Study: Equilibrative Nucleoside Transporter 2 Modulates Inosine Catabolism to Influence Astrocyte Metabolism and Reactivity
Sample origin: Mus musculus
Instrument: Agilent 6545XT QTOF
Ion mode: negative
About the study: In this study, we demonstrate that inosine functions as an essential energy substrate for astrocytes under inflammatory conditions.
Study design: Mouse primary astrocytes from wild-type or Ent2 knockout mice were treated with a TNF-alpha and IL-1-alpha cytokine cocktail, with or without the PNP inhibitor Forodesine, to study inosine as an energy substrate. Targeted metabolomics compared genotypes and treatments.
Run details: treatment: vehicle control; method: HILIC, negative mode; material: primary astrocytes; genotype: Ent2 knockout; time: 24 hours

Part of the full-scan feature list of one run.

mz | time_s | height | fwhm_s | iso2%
100.9 | 8 | 5.7e3 | 5 | -
98.9 | 8 | 2.0e4 | 4 | -
83.0 | 8 | 9.6e2 | 4 | -
85.0 | 9 | 3.9e2 | 2 | -
66.0 | 17 | 3.8e2 | 25 | -
87.0 | 30 | 4.3e2 | 3 | -
99.0 | 40 | 4.7e2 | 6 | -
695.3 | 48 | 6.3e2 | 3 | -
165.0 | 49 | 1.1e3 | 2 | -
250.1 | 49 | 4.9e2 | 2 | -
220.9 | 49 | 6.6e3 | 1 | -
222.9 | 49 | 3.4e3 | 2 | -
374.2 | 49 | 1.5e3 | 2 | -
91.0 | 49 | 9.1e2 | 2 | -
434.3 | 49 | 8.0e2 | 2 | -
389.3 | 50 | 9.3e3 | 2 | -
59.0 | 50 | 7.2e3 | 2 | -
293.2 | 50 | 1.2e3 | 3 | -
265.1 | 50 | 1.8e3 | 3 | -
325.2 | 50 | 4.2e2 | 3 | -
473.2 | 51 | 5.8e2 | 2 | -
219.9 | 53 | 5.6e2 | 4 | -
215.9 | 53 | 6.0e3 | 4 | -
217.9 | 53 | 3.9e3 | 4 | -
198.9 | 53 | 3.0e3 | 4 | -
451.9 | 53 | 2.1e3 | 3 | -
449.9 | 53 | 1.5e3 | 3 | -
200.9 | 53 | 1.4e3 | 4 | -
453.9 | 53 | 7.3e2 | 3 | -
568.9 | 53 | 4.3e2 | 3 | -
283.3 | 54 | 2.8e3 | 2 | -
255.2 | 55 | 5.2e3 | 2 | -
320.8 | 55 | 1.4e3 | 2 | -
322.8 | 55 | 1.1e3 | 4 | -
336.8 | 55 | 8.0e2 | 14 | -
338.8 | 55 | 7.8e2 | 13 | -
157.0 | 57 | 4.8e2 | 5 | -
217.0 | 57 | 6.5e2 | 7 | -
173.0 | 57 | 6.4e2 | 5 | -
201.0 | 59 | 6.3e2 | 6 | -
69.0 | 61 | 5.9e3 | 19 | -
451.9 | 72 | 7.1e2 | 3 | -
215.9 | 73 | 3.6e3 | 4 | -
217.9 | 73 | 2.6e3 | 4 | -
456.8 | 73 | 5.6e2 | 3 | -
113.0 | 73 | 5.4e2 | 7 | -
454.9 | 73 | 4.3e2 | 2 | -
220.9 | 73 | 2.3e4 | 5 | -
222.9 | 73 | 1.2e4 | 5 | -
236.9 | 73 | 3.5e3 | 5 | -
238.9 | 73 | 2.4e3 | 5 | -
224.9 | 73 | 1.7e3 | 5 | -
200.9 | 73 | 1.0e3 | 4 | -
342.8 | 73 | 4.5e2 | 2 | -
98.9 | 74 | 3.6e6 | 5 | -
100.9 | 74 | 1.1e6 | 5 | -
83.0 | 74 | 2.4e5 | 5 | -
85.0 | 74 | 6.1e4 | 5 | -
240.9 | 74 | 4.7e2 | 4 | -
67.0 | 75 | 1.1e4 | 5 | -
69.0 | 75 | 3.9e3 | 5 | -
57.0 | 75 | 6.3e2 | 4 | -
201.0 | 75 | 4.6e2 | 4 | -
114.0 | 75 | 8.5e3 | 4 | -
249.0 | 75 | 2.3e3 | 12 | -
95.0 | 75 | 7.9e2 | 6 | -
354.0 | 75 | 5.8e2 | 3 | -
62.0 | 76 | 1.2e4 | 3 | -
255.2 | 76 | 5.5e3 | 3 | -
283.3 | 76 | 3.6e3 | 4 | -
77.0 | 76 | 3.3e3 | 5 | -
141.0 | 76 | 9.8e2 | 4 | -
59.0 | 76 | 9.7e2 | 5 | -
199.2 | 76 | 3.5e3 | 2 | -
183.9 | 76 | 1.6e3 | 4 | -
227.1 | 76 | 6.7e2 | 4 | -
217.0 | 76 | 4.2e2 | 5 | -
229.0 | 77 | 5.4e3 | 2 | -
344.0 | 77 | 3.2e3 | 2 | -
146.0 | 77 | 9.1e2 | 4 | -
75.0 | 77 | 4.9e3 | 2 | -
500.3 | 77 | 1.9e3 | 1 | -
134.0 | 78 | 1.2e3 | 2 | -
316.9 | 78 | 1.0e3 | 2 | -
318.9 | 78 | 8.0e2 | 2 | -
229.0 | 87 | 7.8e2 | 6 | -
80.9 | 88 | 1.3e3 | 6 | -
344.0 | 88 | 9.1e2 | 8 | -
78.9 | 89 | 1.2e3 | 7 | -
80.0 | 90 | 6.7e2 | 9 | -
208.0 | 90 | 4.8e2 | 7 | -
239.0 | 91 | 1.4e4 | 7 | 7
148.0 | 91 | 4.9e2 | 6 | -
124.0 | 92 | 2.8e3 | 7 | -
130.0 | 92 | 1.7e3 | 8 | -
119.0 | 92 | 7.1e2 | 44 | -
72.0 | 93 | 4.3e2 | 7 | -
134.0 | 102 | 1.7e3 | 8 | -
141.0 | 102 | 1.3e3 | 17 | -
77.0 | 104 | 4.7e2 | 35 | -
121.0 | 107 | 1.1e3 | 30 | -
165.0 | 107 | 4.8e2 | 13 | -
135.0 | 109 | 1.7e3 | 3 | -
198.0 | 112 | 5.5e3 | 4 | -
233.0 | 112 | 4.8e2 | 2 | -
92.9 | 113 | 2.6e3 | 2 | -
200.0 | 113 | 2.2e3 | 3 | -
135.0 | 113 | 1.6e3 | 1 | -
94.9 | 113 | 1.4e3 | 3 | -
166.0 | 113 | 9.0e2 | 2 | -
146.0 | 113 | 7.8e2 | 3 | -
189.0 | 113 | 6.8e2 | 2 | -
136.9 | 113 | 6.4e2 | 3 | -
258.9 | 113 | 3.1e3 | 3 | -
257.9 | 113 | 7.4e2 | 4 | -
88.0 | 113 | 5.1e2 | 7 | -
199.0 | 114 | 1.7e3 | 3 | -
181.0 | 114 | 6.3e2 | 7 | -
234.0 | 114 | 5.5e2 | 2 | -
97.0 | 114 | 1.5e3 | 8 | -
53.0 | 115 | 4.5e2 | 9 | -
258.9 | 127 | 3.9e3 | 5 | -
199.0 | 127 | 9.4e2 | 4 | -
257.9 | 127 | 7.7e2 | 7 | -
83.0 | 128 | 1.7e4 | 8 | 30
146.0 | 128 | 1.4e3 | 5 | -
99.9 | 128 | 6.6e2 | 8 | -
232.9 | 128 | 5.8e2 | 5 | -
98.9 | 128 | 2.4e5 | 30 | 25
134.9 | 128 | 1.4e3 | 9 | -
92.9 | 129 | 1.9e3 | 11 | -
94.9 | 129 | 1.1e3 | 12 | -
67.0 | 129 | 8.3e2 | 11 | -
175.1 | 129 | 4.3e2 | 6 | -
157.0 | 130 | 9.5e2 | 6 | -
118.0 | 130 | 5.2e2 | 5 | -
136.9 | 130 | 4.8e2 | 10 | -
219.0 | 130 | 3.9e2 | 4 | -
257.9 | 130 | 4.2e2 | 25 | -
146.0 | 132 | 7.6e2 | 3 | -
160.8 | 133 | 3.9e2 | 7 | -
164.1 | 134 | 7.7e2 | 6 | -
89.0 | 135 | 8.7e2 | 5 | -
355.1 | 137 | 4.6e2 | 10 | -
119.0 | 139 | 8.0e2 | 15 | -
159.1 | 141 | 1.2e3 | 5 | -
260.1 | 142 | 3.5e3 | 5 | -
216.1 | 142 | 2.2e3 | 5 | -
119.0 | 143 | 7.2e2 | 2 | -
218.1 | 144 | 1.4e3 | 4 | -
141.0 | 144 | 5.5e2 | 6 | -
119.0 | 145 | 7.4e2 | 2 | -
130.1 | 146 | 1.7e3 | 16 | -
65.0 | 146 | 7.0e2 | 4 | -
72.0 | 147 | 7.8e2 | 8 | -
72.0 | 149 | 1.1e3 | 2 | -
214.0 | 149 | 4.9e4 | 4 | 24
197.0 | 149 | 1.7e3 | 4 | -
117.0 | 149 | 9.1e2 | 5 | -
134.1 | 149 | 7.4e2 | 4 | -
199.0 | 149 | 5.3e2 | 2 | -
451.0 | 149 | 5.0e2 | 3 | -
140.0 | 149 | 4.6e2 | 3 | -
236.0 | 150 | 4.9e2 | 6 | -
153.0 | 150 | 3.9e2 | 5 | -
151.0 | 152 | 2.7e3 | 5 | -
328.0 | 153 | 8.1e3 | 3 | -
219.0 | 153 | 1.1e3 | 3 | -
148.0 | 153 | 9.4e2 | 3 | -
334.1 | 153 | 8.5e2 | 3 | -
212.0 | 154 | 4.3e2 | 2 | -
128.0 | 155 | 6.1e3 | 3 | -
237.1 | 155 | 2.2e3 | 3 | -
141.0 | 159 | 3.9e2 | 8 | -
165.0 | 162 | 9.6e2 | 18 | -
77.0 | 162 | 1.2e3 | 40 | -
121.0 | 163 | 3.2e3 | 46 | -
271.0 | 163 | 2.0e3 | 11 | -
249.0 | 163 | 1.2e3 | 7 | -
146.0 | 163 | 1.2e3 | 39 | -
190.0 | 163 | 6.0e2 | 19 | -
249.0 | 167 | 1.7e3 | 66 | -
59.0 | 172 | 8.6e2 | 3 | -
206.0 | 172 | 4.8e2 | 9 | -
352.1 | 172 | 2.4e3 | 2 | -
141.0 | 172 | 7.2e2 | 2 | -
173.0 | 175 | 4.5e2 | 17 | -
180.1 | 175 | 5.7e2 | 13 | -
116.1 | 176 | 8.3e2 | 8 | -
271.0 | 180 | 2.1e3 | 12 | -
237.1 | 180 | 7.1e2 | 5 | -
128.0 | 182 | 3.7e3 | 6 | -
124.0 | 183 | 1.0e5 | 6 | 3
80.0 | 183 | 3.7e4 | 5 | -
249.0 | 183 | 2.6e3 | 4 | -
82.0 | 184 | 1.3e3 | 6 | -
77.0 | 188 | 2.2e3 | 66 | -
114.1 | 188 | 9.1e2 | 7 | -
201.0 | 188 | 8.8e2 | 11 | -
206.0 | 188 | 3.9e2 | 5 | -
217.0 | 189 | 1.4e3 | 22 | -
154.9 | 190 | 7.1e2 | 7 | -
173.0 | 191 | 9.8e2 | 7 | -
181.1 | 191 | 6.5e2 | 9 | -
187.1 | 191 | 4.4e2 | 3 | -
95.0 | 194 | 7.4e2 | 46 | -
350.9 | 195 | 8.6e2 | 2 | -
392.9 | 195 | 3.5e3 | 3 | -
119.0 | 195 | 3.1e3 | 2 | -
294.9 | 195 | 1.9e3 | 3 | -
546.8 | 195 | 6.1e2 | 3 | -
141.0 | 196 | 2.6e3 | 4 | -
490.9 | 196 | 2.0e3 | 5 | -
115.0 | 196 | 1.5e3 | 4 | -
159.0 | 196 | 7.7e2 | 4 | -
492.9 | 196 | 7.6e2 | 3 | -
394.9 | 196 | 7.4e2 | 4 | -
644.8 | 196 | 7.4e2 | 3 | -
742.8 | 196 | 5.5e2 | 4 | -
646.8 | 196 | 3.9e2 | 2 | -
590.8 | 196 | 1.4e3 | 12 | -
312.9 | 196 | 6.1e2 | 11 | -
408.9 | 197 | 5.0e3 | 9 | -
588.8 | 197 | 4.0e3 | 9 | -
310.9 | 197 | 3.1e3 | 9 | -
840.7 | 197 | 5.6e2 | 5 | -
938.7 | 197 | 4.1e2 | 5 | -
506.9 | 197 | 4.0e3 | 8 | -
688.8 | 197 | 2.6e3 | 15 | -
604.9 | 197 | 2.5e3 | 13 | -
508.9 | 197 | 1.3e3 | 9 | -
606.9 | 197 | 9.2e2 | 13 | -
686.8 | 198 | 6.0e3 | 13 | -
784.8 | 198 | 4.5e3 | 21 | -
882.8 | 198 | 3.3e3 | 22 | -
410.9 | 198 | 1.1e3 | 13 | -
143.0 | 198 | 4.8e2 | 24 | -
786.8 | 199 | 2.5e3 | 19 | 21
1079.7 | 199 | 5.6e2 | 20 | -
690.8 | 199 | 4.7e2 | 17 | -
980.7 | 200 | 3.5e3 | 21 | -
884.8 | 200 | 2.0e3 | 22 | -
1080.7 | 200 | 1.4e3 | 20 | -
1178.7 | 200 | 8.5e2 | 21 | -
940.8 | 200 | 3.5e3 | 3 | -
982.7 | 200 | 2.8e3 | 21 | 29
1078.7 | 201 | 1.5e3 | 20 | -
1082.7 | 202 | 4.6e2 | 22 | -
1081.7 | 202 | 4.0e2 | 16 | -
59.0 | 203 | 1.7e5 | 32 | -
648.9 | 203 | 1.7e4 | 21 | -
1176.7 | 203 | 7.6e2 | 21 | -
1274.7 | 203 | 4.4e2 | 20 | -
981.7 | 203 | 8.5e2 | 21 | -
157.0 | 204 | 4.0e5 | 26 | 5
646.9 | 204 | 5.4e4 | 21 | -
883.8 | 204 | 5.9e2 | 20 | -
886.8 | 204 | 5.4e2 | 22 | -
454.9 | 205 | 1.3e3 | 24 | -
1010.8 | 205 | 4.0e2 | 16 | -
355.9 | 206 | 9.2e2 | 25 | -
1059.7 | 207 | 4.1e2 | 16 | -
744.9 | 207 | 3.6e4 | 20 | -
990.8 | 207 | 4.7e2 | 17 | -
1207.7 | 207 | 4.1e2 | 12 | -
845.8 | 208 | 1.2e3 | 21 | -
256.0 | 208 | 1.4e3 | 25 | -
748.8 | 209 | 2.0e3 | 21 | -
1334.7 | 209 | 5.6e2 | 14 | -
1276.7 | 209 | 5.1e2 | 20 | -
943.8 | 209 | 8.6e2 | 19 | -
160.0 | 209 | 6.5e2 | 25 | -
844.8 | 210 | 8.9e3 | 19 | -
1039.8 | 210 | 1.3e3 | 18 | -
1041.8 | 210 | 5.8e2 | 19 | -
1255.7 | 210 | 4.7e2 | 12 | -
746.8 | 210 | 1.5e4 | 20 | -
941.8 | 210 | 1.3e3 | 20 | -
842.8 | 211 | 1.8e4 | 19 | -
354.9 | 211 | 1.5e4 | 24 | -
745.9 | 211 | 3.4e3 | 21 | -
649.9 | 211 | 1.6e3 | 22 | -
1235.7 | 211 | 6.0e2 | 16 | -
353.9 | 211 | 4.8e3 | 24 | -
1038.8 | 211 | 3.0e3 | 17 | -
1237.7 | 211 | 4.4e2 | 15 | -
1040.8 | 212 | 2.5e3 | 18 | -
1139.8 | 212 | 4.6e2 | 16 | -
1088.8 | 212 | 4.2e2 | 16 | -
940.8 | 212 | 7.6e3 | 18 | -
552.9 | 213 | 1.2e3 | 24 | -
352.9 | 213 | 1.1e5 | 24 | -
1138.8 | 213 | 1.2e3 | 16 | -
1285.7 | 213 | 4.5e2 | 12 | -
450.9 | 214 | 1.1e5 | 23 | 19
255.0 | 214 | 2.7e4 | 25 | -
942.8 | 214 | 4.6e3 | 18 | -
1186.7 | 214 | 4.7e2 | 14 | -
1089.8 | 214 | 4.2e2 | 15 | -
548.9 | 214 | 4.7e4 | 23 | 25
60.0 | 214 | 2.3e3 | 32 | -
846.8 | 214 | 1.7e3 | 20 | -
1136.8 | 214 | 1.1e3 | 17 | -
944.8 | 214 | 9.9e2 | 21 | -
1234.7 | 214 | 6.7e2 | 17 | -
1236.7 | 215 | 1.0e3 | 14 | -
356.9 | 215 | 7.8e2 | 25 | -
257.0 | 216 | 2.8e3 | 25 | -
61.0 | 217 | 7.2e2 | 33 | -
768.8 | 220 | 6.0e2 | 5 | -
228.0 | 220 | 4.5e2 | 5 | -
88.0 | 221 | 1.1e3 | 8 | -
1024.8 | 221 | 9.0e2 | 5 | -
1122.8 | 221 | 3.8e2 | 5 | -
826.9 | 221 | 5.7e3 | 5 | -
924.8 | 221 | 2.4e3 | 4 | -
1022.8 | 221 | 1.2e3 | 4 | -
964.8 | 221 | 7.4e2 | 5 | -
866.8 | 221 | 6.2e2 | 4 | -
1120.8 | 221 | 5.0e2 | 4 | -
434.9 | 222 | 3.5e4 | 4 | 13
337.0 | 222 | 3.4e4 | 4 | 10
532.9 | 222 | 1.5e4 | 4 | 20
630.9 | 222 | 1.4e4 | 4 | 26
728.9 | 222 | 1.1e4 | 4 | -
730.9 | 222 | 3.4e3 | 5 | -
670.8 | 222 | 7.6e2 | 4 | -
572.9 | 222 | 4.5e2 | 4 | -
928.9 | 222 | 4.0e2 | 5 | -
239.0 | 222 | 1.9e4 | 4 | 6
516.9 | 222 | 1.4e4 | 2 | 15
614.9 | 222 | 1.2e4 | 2 | -
712.9 | 222 | 9.1e3 | 2 | -
810.9 | 222 | 5.4e3 | 1 | -
616.9 | 222 | 2.7e3 | 2 | -
812.9 | 222 | 1.9e3 | 2 | -
908.9 | 222 | 1.6e3 | 2 | -
910.9 | 222 | 9.7e2 | 2 | -
321.0 | 223 | 5.0e4 | 2 | 4
419.0 | 223 | 3.6e4 | 2 | 8
501.0 | 223 | 2.2e4 | 2 | 7
599.0 | 223 | 1.5e4 | 2 | -
681.0 | 223 | 1.4e4 | 1 | -
696.9 | 223 | 9.7e3 | 1 | -
794.9 | 223 | 4.9e3 | 1 | -
860.9 | 223 | 3.0e3 | 1 | -
601.0 | 223 | 2.3e3 | 2 | -
403.0 | 223 | 6.4e4 | 2 | 4
665.0 | 223 | 2.6e4 | 2 | 9
583.0 | 223 | 2.0e4 | 2 | -
763.0 | 223 | 9.4e3 | 2 | -
845.0 | 223 | 4.5e3 | 2 | -
926.9 | 223 | 2.2e3 | 2 | -
1008.9 | 223 | 1.2e3 | 3 | -
606.9 | 223 | 1.1e3 | 2 | -
361.0 | 223 | 1.0e3 | 1 | -
950.9 | 223 | 8.1e2 | 2 | -
868.8 | 223 | 7.3e2 | 5 | -
1091.0 | 223 | 5.9e2 | 4 | -
1026.0 | 223 | 4.5e2 | 3 | -
141.0 | 224 | 8.5e5 | 6 | -
223.0 | 224 | 9.3e4 | 5 | -
485.0 | 224 | 3.9e4 | 4 | 4
567.0 | 224 | 3.9e4 | 4 | 4
747.0 | 224 | 1.8e4 | 2 | -
829.0 | 224 | 7.0e3 | 2 | 11
911.0 | 224 | 3.2e3 | 4 | -
770.9 | 224 | 1.2e3 | 2 | -
934.9 | 224 | 9.6e2 | 5 | -
913.0 | 224 | 4.6e2 | 2 | -
649.0 | 224 | 5.0e4 | 4 | 4
993.0 | 224 | 1.8e3 | 4 | 17
1075.0 | 224 | 8.7e2 | 4 | -
1016.9 | 224 | 7.0e2 | 4 | -
1157.0 | 224 | 5.5e2 | 3 | -
1083.0 | 224 | 5.5e2 | 3 | -
731.0 | 225 | 3.6e4 | 3 | 5
813.0 | 225 | 1.4e4 | 3 | 7
895.0 | 225 | 5.4e3 | 3 | -
345.0 | 225 | 2.5e3 | 3 | -
97.0 | 225 | 5.2e2 | 7 | -
1223.0 | 225 | 5.1e2 | 2 | -
1239.0 | 225 | 4.6e2 | 2 | -
387.0 | 225 | 2.8e5 | 4 | 1
305.0 | 225 | 2.1e5 | 4 | 1
469.0 | 225 | 1.4e5 | 3 | 1
551.0 | 225 | 9.6e4 | 3 | -
633.0 | 225 | 8.6e4 | 3 | 2
715.0 | 225 | 5.6e4 | 3 | 2
797.0 | 225 | 1.8e4 | 3 | 3
879.0 | 225 | 5.1e3 | 3 | -
977.0 | 225 | 3.4e3 | 3 | 11
961.0 | 225 | 2.7e3 | 3 | -
1059.0 | 225 | 1.5e3 | 3 | -
919.0 | 225 | 1.2e3 | 4 | -
1043.0 | 225 | 1.1e3 | 2 | -
903.0 | 225 | 8.8e2 | 3 | -
1141.0 | 225 | 8.7e2 | 2 | -
1067.0 | 225 | 5.6e2 | 2 | -
127.0 | 225 | 5.4e2 | 8 | -
